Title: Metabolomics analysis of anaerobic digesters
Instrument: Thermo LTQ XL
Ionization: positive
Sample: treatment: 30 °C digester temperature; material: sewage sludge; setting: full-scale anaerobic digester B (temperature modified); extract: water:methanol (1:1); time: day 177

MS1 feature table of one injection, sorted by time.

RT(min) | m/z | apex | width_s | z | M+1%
13.81 | 158.987 | 1.4e4 | 19 | - | -
13.81 | 158.981 | 1.1e4 | 13 | - | -
13.81 | 274.187 | 8.5e3 | 10 | - | -
13.82 | 164.106 | 7.4e4 | 17 | - | -
13.82 | 98.975 | 5.5e4 | 7 | - | -
13.82 | 200.027 | 4.5e4 | 47 | - | -
13.82 | 286.121 | 1.9e4 | 6 | - | -
13.82 | 286.107 | 1.7e4 | 22 | - | -
13.82 | 286.105 | 1.3e4 | 14 | - | -
13.82 | 257.968 | 1.3e4 | 17 | - | -
13.84 | 98.975 | 4.0e4 | 8 | - | -
13.84 | 355.945 | 1.4e4 | 13 | - | -
13.84 | 305.157 | 7.9e3 | 5 | - | -
13.87 | 287.116 | 8.7e4 | 5 | - | -
13.87 | 104.107 | 2.5e4 | 29 | - | -
13.87 | 356.940 | 8.1e3 | 6 | - | -
13.88 | 260.197 | 2.1e4 | 18 | - | -
13.88 | 159.999 | 1.6e4 | 14 | - | -
13.88 | 143.994 | 1.2e4 | 18 | - | -
13.88 | 301.984 | 9.5e3 | 5 | - | -
13.88 | 330.897 | 8.6e3 | 8 | - | -
13.88 | 320.095 | 8.2e3 | 9 | - | -
13.90 | 178.125 | 4.1e4 | 32 | - | -
13.90 | 165.116 | 1.5e4 | 13 | - | -
13.90 | 212.087 | 1.1e4 | 4 | - | -
13.90 | 90.525 | 9.4e3 | 12 | - | -
13.91 | 200.028 | 3.6e4 | 28 | - | -
13.91 | 164.120 | 1.4e4 | 4 | - | -
13.91 | 256.952 | 1.3e4 | 5 | - | -
13.91 | 166.116 | 8.7e3 | 9 | - | -
13.91 | 420.971 | 8.5e3 | 6 | - | -
13.93 | 198.185 | 2.5e4 | 114 | - | -
13.93 | 139.991 | 1.3e4 | 24 | - | -
13.93 | 232.929 | 1.1e4 | 22 | - | -
13.93 | 455.347 | 1.0e4 | 12 | - | -
13.94 | 200.042 | 1.7e4 | 15 | - | -
13.94 | 260.957 | 1.0e4 | 10 | - | -
13.94 | 223.010 | 7.7e3 | 5 | - | -
13.95 | 197.960 | 1.1e4 | 15 | - | -
13.95 | 551.354 | 9.7e3 | 16 | - | -
13.97 | 165.109 | 2.7e5 | 12 | - | -
13.97 | 136.940 | 1.9e5 | 38 | - | -
13.97 | 287.116 | 9.2e4 | 4 | - | -
13.97 | 164.106 | 7.4e4 | 10 | - | -
13.97 | 139.989 | 1.4e4 | 30 | - | -
13.97 | 200.015 | 1.3e4 | 9 | - | -
13.97 | 117.113 | 1.2e4 | 56 | - | -
13.97 | 185.021 | 1.2e4 | 23 | - | -
13.97 | 414.321 | 1.2e4 | 14 | - | -
13.97 | 159.015 | 1.0e4 | 6 | - | -
13.98 | 213.934 | 1.3e4 | 31 | - | -
13.98 | 306.263 | 1.1e4 | 15 | - | -
13.98 | 269.100 | 9.1e3 | 4 | - | -
14.00 | 177.006 | 9.9e3 | 12 | - | -
14.00 | 83.060 | 9.1e3 | 9 | - | -
14.00 | 222.026 | 9.0e3 | 8 | - | -
14.01 | 507.328 | 3.1e4 | 23 | - | -
14.01 | 164.118 | 2.7e4 | 7 | - | -
14.01 | 200.013 | 1.6e4 | 24 | - | -
14.01 | 309.098 | 1.2e4 | 9 | - | -
14.01 | 243.287 | 9.1e3 | 5 | - | -
14.01 | 480.280 | 8.5e3 | 20 | - | -
14.01 | 158.000 | 8.0e3 | 4 | - | -
14.03 | 200.019 | 4.2e4 | 29 | - | -
14.03 | 183.047 | 3.2e4 | 10 | - | -
14.03 | 98.975 | 3.1e4 | 20 | - | -
14.03 | 124.095 | 2.2e4 | 12 | - | -
14.03 | 268.097 | 1.9e4 | 7 | - | -
14.03 | 286.121 | 1.5e4 | 18 | - | -
14.03 | 164.122 | 1.3e4 | 11 | - | -
14.03 | 153.090 | 9.8e3 | 9 | - | -
14.04 | 287.116 | 8.6e4 | 4 | - | -
14.04 | 98.000 | 8.2e3 | 4 | - | -
14.07 | 61.047 | 1.7e4 | 4 | - | -
14.07 | 455.348 | 9.5e3 | 5 | - | -
14.07 | 296.927 | 8.4e3 | 11 | - | -
14.09 | 200.010 | 1.3e4 | 8 | - | -
14.09 | 158.987 | 1.2e4 | 14 | - | -
14.09 | 167.110 | 7.9e3 | 5 | - | -
14.09 | 508.331 | 7.9e3 | 6 | - | -
14.09 | 259.060 | 7.7e3 | 12 | - | -
14.10 | 118.086 | 2.0e4 | 6 | - | -
14.10 | 199.001 | 1.7e4 | 12 | - | -
14.10 | 326.068 | 1.7e4 | 17 | - | -
14.10 | 200.014 | 1.5e4 | 20 | - | -
14.10 | 258.971 | 1.3e4 | 5 | - | -
14.12 | 391.284 | 1.2e4 | 28 | - | -
14.12 | 90.525 | 1.1e4 | 11 | - | -
14.12 | 305.087 | 9.3e3 | 13 | - | -
14.13 | 288.117 | 1.1e4 | 12 | - | -
14.15 | 158.996 | 4.3e5 | 12 | - | -
14.15 | 200.019 | 3.3e4 | 13 | - | -
14.15 | 105.042 | 2.4e4 | 15 | - | -
14.15 | 414.321 | 1.3e4 | 16 | - | -
14.15 | 391.225 | 8.9e3 | 6 | - | -
14.16 | 165.109 | 2.5e5 | 6 | - | -
14.16 | 96.921 | 1.8e4 | 15 | - | -
14.16 | 330.336 | 1.2e4 | 6 | - | -
14.16 | 117.113 | 9.7e3 | 12 | - | -
14.19 | 218.996 | 3.4e4 | 4 | - | -
14.19 | 158.984 | 2.1e4 | 7 | - | -
14.19 | 320.978 | 1.3e4 | 21 | - | -
14.19 | 262.042 | 9.4e3 | 12 | - | -
14.21 | 164.106 | 5.6e4 | 7 | - | -
14.21 | 256.947 | 1.7e4 | 12 | - | -
14.22 | 158.012 | 2.3e5 | 20 | - | -
14.24 | 112.895 | 2.1e4 | 52 | - | -
14.24 | 60.057 | 1.0e4 | 4 | - | -
14.24 | 572.941 | 9.8e3 | 11 | - | -
14.24 | 199.982 | 9.4e3 | 15 | - | -
14.24 | 167.110 | 8.9e3 | 12 | - | -
14.25 | 98.975 | 4.5e4 | 5 | - | -
14.25 | 181.031 | 1.1e4 | 6 | - | -
14.27 | 104.992 | 3.4e4 | 14 | - | -
14.27 | 166.113 | 1.4e4 | 23 | - | -
14.27 | 124.086 | 7.9e3 | 4 | - | -
14.28 | 158.012 | 3.0e5 | 8 | - | -
14.28 | 164.121 | 1.6e4 | 11 | - | -
14.28 | 146.099 | 1.3e4 | 6 | - | -
14.28 | 114.892 | 1.1e4 | 13 | - | -
14.30 | 77.071 | 2.5e4 | 9 | - | -
14.30 | 146.093 | 2.3e4 | 25 | - | -
14.30 | 200.042 | 1.8e4 | 27 | - | -
14.30 | 326.068 | 1.8e4 | 8 | - | -
14.30 | 480.280 | 1.1e4 | 9 | - | -
14.31 | 370.295 | 1.3e4 | 10 | - | -
14.31 | 83.060 | 1.1e4 | 12 | - | -
14.32 | 101.071 | 5.4e4 | 31 | - | -
14.32 | 277.478 | 1.8e4 | 16 | - | -
14.32 | 568.332 | 1.4e4 | 5 | - | -
14.32 | 355.945 | 1.2e4 | 13 | - | -
14.32 | 243.287 | 1.2e4 | 12 | - | -
14.32 | 155.154 | 1.2e4 | 22 | - | -
14.32 | 98.965 | 8.6e3 | 8 | - | -
14.34 | 164.079 | 1.6e4 | 20 | - | -
14.34 | 146.980 | 1.4e4 | 25 | - | -
14.35 | 131.118 | 1.7e4 | 18 | - | -
14.38 | 178.125 | 3.1e4 | 41 | - | -
14.38 | 257.968 | 1.6e4 | 23 | - | -
14.38 | 124.095 | 1.2e4 | 12 | - | -
14.38 | 199.001 | 1.1e4 | 10 | - | -
14.38 | 320.978 | 1.1e4 | 7 | - | -
14.41 | 158.012 | 2.9e5 | 6 | - | -
14.41 | 183.061 | 5.3e4 | 25 | - | -
14.41 | 201.072 | 1.8e4 | 15 | - | -
14.41 | 524.306 | 1.1e4 | 27 | - | -
14.41 | 117.114 | 7.8e3 | 10 | - | -
14.43 | 200.019 | 4.6e4 | 15 | - | -
14.43 | 165.050 | 4.6e4 | 22 | - | -
14.43 | 279.159 | 2.6e4 | 19 | - | -
14.43 | 159.999 | 1.5e4 | 7 | - | -
14.43 | 185.021 | 1.5e4 | 16 | - | -
14.44 | 102.034 | 1.5e4 | 9 | - | -
14.44 | 65.019 | 1.2e4 | 22 | - | -
14.44 | 243.287 | 8.9e3 | 10 | - | -
14.46 | 200.018 | 3.6e4 | 9 | - | -
14.46 | 186.042 | 1.6e4 | 11 | - | -
14.46 | 185.046 | 1.4e4 | 24 | - | -
14.46 | 212.087 | 1.2e4 | 28 | - | -
14.46 | 590.425 | 1.2e4 | 27 | - | -
14.46 | 259.060 | 8.2e3 | 9 | - | -
14.47 | 98.975 | 4.1e4 | 6 | - | -
14.47 | 274.274 | 1.5e4 | 17 | - | -
14.47 | 165.115 | 1.0e4 | 17 | - | -
14.47 | 286.121 | 1.0e4 | 10 | - | -
14.47 | 325.069 | 9.5e3 | 9 | - | -
14.49 | 117.113 | 1.7e4 | 11 | - | -
14.49 | 398.976 | 1.1e4 | 10 | - | -
14.50 | 202.056 | 2.7e4 | 17 | - | -
14.50 | 301.008 | 2.2e4 | 22 | - | -
14.50 | 246.181 | 1.1e4 | 20 | - | -
14.50 | 186.043 | 1.1e4 | 14 | - | -
14.52 | 184.045 | 1.1e5 | 19 | - | -
14.52 | 175.119 | 3.6e4 | 17 | - | -
14.52 | 256.939 | 1.3e4 | 19 | - | -
14.52 | 480.279 | 1.0e4 | 10 | - | -
14.52 | 267.172 | 9.9e3 | 13 | - | -
14.52 | 194.621 | 9.0e3 | 62 | - | -
14.52 | 290.512 | 8.6e3 | 21 | - | -
14.53 | 98.975 | 3.1e4 | 4 | - | -
14.53 | 370.295 | 1.0e4 | 12 | - | -
14.53 | 139.987 | 8.9e3 | 5 | - | -
14.55 | 287.117 | 7.4e4 | 10 | - | -
14.55 | 282.013 | 2.8e4 | 17 | - | -
14.55 | 146.094 | 2.1e4 | 11 | - | -
14.55 | 164.119 | 1.5e4 | 11 | - | -
14.55 | 164.099 | 1.4e4 | 20 | - | -
14.55 | 159.015 | 1.3e4 | 39 | - | -
14.55 | 303.068 | 1.2e4 | 22 | - | -
14.55 | 124.087 | 1.1e4 | 12 | - | -
14.56 | 200.019 | 5.0e4 | 9 | - | -
14.56 | 118.086 | 2.1e4 | 12 | - | -
14.56 | 568.332 | 1.0e4 | 14 | - | -
14.58 | 123.091 | 4.4e5 | 28 | - | -
14.59 | 158.012 | 2.9e5 | 4 | - | -
14.59 | 146.099 | 1.1e4 | 17 | - | -
14.59 | 185.048 | 8.5e3 | 5 | - | -
14.62 | 165.109 | 2.8e5 | 10 | - | -
14.62 | 218.996 | 3.6e4 | 28 | - | -
14.63 | 158.984 | 2.6e4 | 16 | - | -
14.63 | 107.031 | 2.0e4 | 9 | - | -
14.63 | 204.141 | 1.6e4 | 15 | - | -
14.63 | 139.991 | 1.2e4 | 7 | - | -
14.63 | 201.072 | 8.8e3 | 23 | - | -
14.65 | 524.306 | 1.3e4 | 11 | - | -
14.65 | 199.180 | 7.7e3 | 10 | - | -
14.66 | 158.012 | 3.7e5 | 5 | - | -
14.66 | 141.005 | 2.9e4 | 12 | - | -
14.66 | 200.032 | 2.4e4 | 14 | - | -
14.66 | 142.034 | 1.3e4 | 5 | - | -
14.66 | 59.061 | 1.2e4 | 12 | - | -
14.66 | 200.008 | 1.1e4 | 5 | - | -
14.68 | 199.039 | 3.6e5 | 36 | - | -
14.68 | 101.071 | 5.1e4 | 11 | - | -
14.68 | 90.525 | 1.8e4 | 14 | - | -
14.68 | 166.116 | 1.1e4 | 10 | - | -
14.69 | 164.113 | 1.0e5 | 17 | - | -
14.69 | 200.018 | 5.7e4 | 13 | - | -
14.69 | 81.988 | 5.5e4 | 9 | - | -
14.69 | 164.118 | 2.4e4 | 6 | - | -
14.69 | 198.483 | 1.3e4 | 9 | - | -
14.71 | 182.031 | 4.1e4 | 55 | - | -
14.71 | 183.047 | 3.1e4 | 25 | - | -
14.71 | 146.093 | 2.2e4 | 27 | - | -
14.71 | 301.984 | 1.4e4 | 42 | - | -
14.71 | 300.024 | 9.5e3 | 22 | - | -
14.72 | 256.964 | 3.2e5 | 40 | - | -
14.72 | 241.529 | 3.0e4 | 28 | - | -
14.72 | 105.042 | 2.4e4 | 23 | - | -
14.72 | 177.007 | 2.1e4 | 31 | - | -
14.72 | 259.060 | 2.1e4 | 19 | - | -
14.72 | 168.123 | 1.4e4 | 8 | - | -
14.72 | 365.969 | 1.3e4 | 4 | - | -
14.72 | 98.965 | 8.0e3 | 23 | - | -
14.74 | 217.049 | 6.6e4 | 82 | - | -
14.74 | 150.094 | 1.5e4 | 40 | - | -
14.74 | 200.034 | 1.4e4 | 13 | - | -
14.74 | 200.945 | 8.8e3 | 12 | - | -
14.75 | 158.012 | 4.0e5 | 7 | - | -
14.75 | 165.109 | 2.7e5 | 8 | 1 | 6
14.75 | 257.977 | 1.2e4 | 8 | - | -
14.77 | 287.117 | 7.1e4 | 10 | - | -
14.77 | 81.520 | 3.6e4 | 12 | - | -
14.77 | 124.095 | 2.0e4 | 9 | - | -
14.77 | 201.020 | 1.9e4 | 13 | - | -
14.77 | 572.942 | 1.9e4 | 36 | - | -
14.77 | 114.091 | 1.8e4 | 35 | - | -
14.77 | 222.026 | 1.6e4 | 21 | - | -
14.77 | 219.012 | 1.2e4 | 23 | - | -
14.77 | 109.076 | 1.0e4 | 20 | - | -
14.77 | 172.908 | 9.7e3 | 7 | - | -
14.77 | 208.013 | 8.1e3 | 7 | - | -
14.78 | 256.952 | 3.5e4 | 14 | - | -
14.78 | 317.989 | 3.3e4 | 22 | - | -
14.78 | 61.047 | 1.5e4 | 38 | - | -
14.78 | 157.998 | 1.2e4 | 27 | - | -
14.78 | 473.991 | 1.2e4 | 21 | - | -
14.78 | 568.332 | 1.1e4 | 9 | - | -
14.78 | 339.971 | 1.1e4 | 8 | - | -
14.78 | 455.981 | 1.0e4 | 10 | - | -
14.78 | 375.250 | 9.8e3 | 7 | - | -
14.80 | 158.991 | 8.0e3 | 22 | - | -
14.81 | 95.523 | 2.4e4 | 8 | - | -
14.81 | 164.171 | 2.1e4 | 153 | - | -
14.81 | 452.918 | 1.1e4 | 22 | - | -
14.81 | 72.879 | 8.2e3 | 11 | - | -
14.83 | 158.012 | 4.2e5 | 3 | - | -
14.83 | 201.026 | 3.3e5 | 70 | 1 | 9
14.83 | 166.106 | 1.8e5 | 136 | - | -
14.83 | 204.016 | 8.3e4 | 70 | - | -
14.83 | 414.954 | 7.3e4 | 45 | - | -
14.83 | 356.473 | 2.3e4 | 23 | - | -
14.83 | 307.488 | 2.2e4 | 31 | - | -
14.83 | 164.049 | 1.8e4 | 123 | - | -
14.83 | 512.930 | 1.7e4 | 12 | - | -
14.83 | 260.957 | 1.1e4 | 32 | - | -
14.83 | 356.940 | 9.6e3 | 31 | - | -
14.83 | 237.969 | 7.9e3 | 5 | - | -
14.84 | 316.002 | 7.7e4 | 55 | - | -
14.84 | 98.975 | 6.6e4 | 19 | - | -
14.84 | 474.974 | 3.3e4 | 47 | - | -
14.84 | 89.107 | 1.7e4 | 11 | - | -
14.84 | 223.010 | 1.4e4 | 22 | - | -
14.84 | 200.010 | 1.3e4 | 10 | - | -
14.84 | 274.274 | 1.2e4 | 9 | - | -
14.84 | 197.960 | 9.8e3 | 12 | - | -
14.86 | 260.044 | 2.0e5 | 91 | 1 | 8
14.86 | 358.012 | 3.9e4 | 29 | - | -
14.86 | 246.207 | 2.0e4 | 11 | - | -
14.86 | 355.945 | 1.4e4 | 21 | - | -
14.86 | 330.897 | 1.4e4 | 50 | - | -
14.86 | 164.096 | 1.3e4 | 6 | - | -
14.86 | 164.140 | 1.1e4 | 15 | - | -
14.86 | 279.039 | 9.6e3 | 9 | - | -
14.86 | 192.545 | 7.9e3 | 6 | - | -
14.87 | 158.012 | 3.4e5 | 4 | - | -
14.87 | 98.975 | 5.4e4 | 5 | - | -
14.87 | 256.947 | 2.8e4 | 10 | - | -
14.87 | 158.985 | 2.7e4 | 5 | - | -
14.87 | 150.094 | 1.4e4 | 34 | - | -
14.87 | 326.067 | 1.4e4 | 19 | - | -
14.89 | 208.557 | 2.2e4 | 17 | - | -
14.89 | 90.526 | 1.9e4 | 31 | - | -
14.89 | 391.284 | 1.2e4 | 39 | - | -
14.89 | 258.971 | 1.1e4 | 5 | - | -
14.89 | 503.376 | 9.3e3 | 9 | - | -
14.90 | 268.098 | 2.2e4 | 8 | - | -
14.90 | 219.021 | 9.2e3 | 8 | - | -
14.92 | 200.042 | 2.6e4 | 20 | - | -
14.92 | 143.994 | 1.8e4 | 27 | - | -
14.92 | 72.081 | 1.0e4 | 10 | - | -
14.92 | 59.073 | 7.6e3 | 27 | - | -
14.93 | 377.007 | 6.0e4 | 64 | - | -
14.93 | 242.087 | 1.5e4 | 30 | - | -
14.93 | 153.090 | 1.4e4 | 35 | - | -
14.94 | 158.012 | 4.2e5 | 17 | - | -
14.94 | 164.104 | 3.3e4 | 13 | - | -
14.94 | 160.000 | 1.9e4 | 24 | - | -
14.96 | 81.988 | 5.6e4 | 55 | - | -
14.96 | 101.071 | 5.5e4 | 5 | - | -
14.96 | 200.032 | 2.0e4 | 12 | - | -
14.96 | 325.073 | 1.6e4 | 33 | - | -
14.97 | 98.975 | 4.1e4 | 16 | - | -
14.97 | 356.940 | 9.8e3 | 16 | - | -
14.97 | 268.103 | 8.9e3 | 8 | - | -
14.99 | 435.250 | 2.4e4 | 27 | - | -
14.99 | 223.010 | 1.4e4 | 13 | - | -
14.99 | 512.930 | 1.4e4 | 17 | - | -
14.99 | 163.968 | 1.1e4 | 8 | - | -
14.99 | 251.044 | 1.1e4 | 7 | - | -
14.99 | 306.996 | 1.0e4 | 7 | - | -
14.99 | 232.929 | 9.1e3 | 15 | - | -
15.00 | 200.019 | 8.0e4 | 6 | - | -
15.00 | 200.027 | 6.3e4 | 44 | - | -
15.00 | 104.992 | 1.6e4 | 6 | - | -
15.00 | 86.517 | 1.2e4 | 12 | - | -
15.00 | 159.015 | 1.2e4 | 39 | - | -
15.02 | 165.109 | 2.5e5 | 7 | - | -
15.02 | 200.026 | 7.6e4 | 8 | - | -
15.02 | 101.071 | 5.6e4 | 37 | - | -
15.02 | 237.979 | 4.3e4 | 96 | - | -
15.02 | 200.032 | 2.5e4 | 17 | - | -
15.02 | 256.953 | 2.4e4 | 14 | - | -
15.02 | 146.094 | 2.4e4 | 4 | - | -
15.02 | 147.112 | 2.3e4 | 21 | - | -
15.02 | 158.986 | 2.2e4 | 13 | - | -
15.02 | 60.045 | 1.7e4 | 7 | - | -
15.02 | 219.013 | 1.4e4 | 5 | - | -
15.02 | 199.180 | 1.2e4 | 17 | - | -
15.02 | 391.224 | 1.2e4 | 9 | - | -
15.03 | 354.941 | 1.3e5 | 120 | - | -
15.03 | 241.049 | 6.5e4 | 73 | - | -
15.03 | 246.206 | 3.1e4 | 36 | - | -
15.03 | 320.979 | 2.4e4 | 46 | - | -
15.03 | 200.037 | 1.3e4 | 16 | - | -
15.03 | 146.099 | 9.9e3 | 16 | - | -
15.03 | 199.982 | 9.6e3 | 17 | - | -
15.03 | 204.995 | 9.3e3 | 9 | - | -
15.05 | 102.034 | 1.9e4 | 12 | - | -
15.05 | 240.015 | 1.6e4 | 19 | - | -
15.05 | 202.056 | 1.4e4 | 43 | - | -
15.05 | 228.494 | 1.4e4 | 14 | - | -
15.05 | 146.980 | 1.4e4 | 19 | - | -
15.05 | 496.956 | 1.3e4 | 37 | - | -
15.05 | 302.305 | 9.1e3 | 9 | - | -
15.05 | 131.117 | 7.8e3 | 6 | - | -
15.06 | 200.042 | 2.9e4 | 10 | - | -
15.06 | 104.992 | 2.3e4 | 6 | - | -
15.06 | 158.987 | 1.5e4 | 12 | - | -
15.06 | 330.337 | 1.1e4 | 14 | - | -
15.06 | 221.013 | 1.0e4 | 11 | - | -
15.06 | 162.989 | 9.8e3 | 20 | - | -
15.09 | 164.080 | 1.6e4 | 28 | - | -
15.09 | 200.064 | 1.1e4 | 19 | - | -
15.11 | 257.968 | 1.6e4 | 54 | - | -
15.11 | 279.039 | 1.2e4 | 19 | - | -
15.11 | 257.976 | 9.8e3 | 7 | - | -
15.12 | 165.109 | 2.5e5 | 4 | - | -
15.12 | 164.140 | 1.5e4 | 26 | - | -
15.14 | 258.971 | 1.3e4 | 23 | - | -
15.14 | 114.893 | 7.9e3 | 8 | - | -
15.15 | 202.019 | 2.7e4 | 65 | - | -
15.17 | 165.109 | 2.4e5 | 4 | - | -
15.17 | 294.929 | 5.0e4 | 190 | - | -
15.17 | 158.985 | 2.8e4 | 4 | - | -
15.17 | 277.478 | 2.2e4 | 16 | - | -
15.17 | 200.013 | 1.7e4 | 8 | - | -
15.17 | 436.945 | 1.2e4 | 37 | - | -
15.17 | 524.306 | 1.1e4 | 17 | - | -
15.17 | 140.004 | 9.8e3 | 9 | - | -
15.18 | 326.067 | 1.4e4 | 20 | - | -
15.18 | 158.980 | 1.1e4 | 10 | - | -
15.18 | 391.225 | 1.0e4 | 7 | - | -
15.18 | 239.106 | 1.0e4 | 18 | - | -
15.18 | 296.927 | 9.5e3 | 10 | - | -
15.18 | 306.996 | 9.5e3 | 11 | - | -
15.18 | 194.617 | 9.3e3 | 16 | - | -
15.18 | 218.975 | 9.2e3 | 24 | - | -
15.20 | 80.993 | 1.8e4 | 12 | - | -
15.20 | 219.021 | 1.1e4 | 11 | - | -
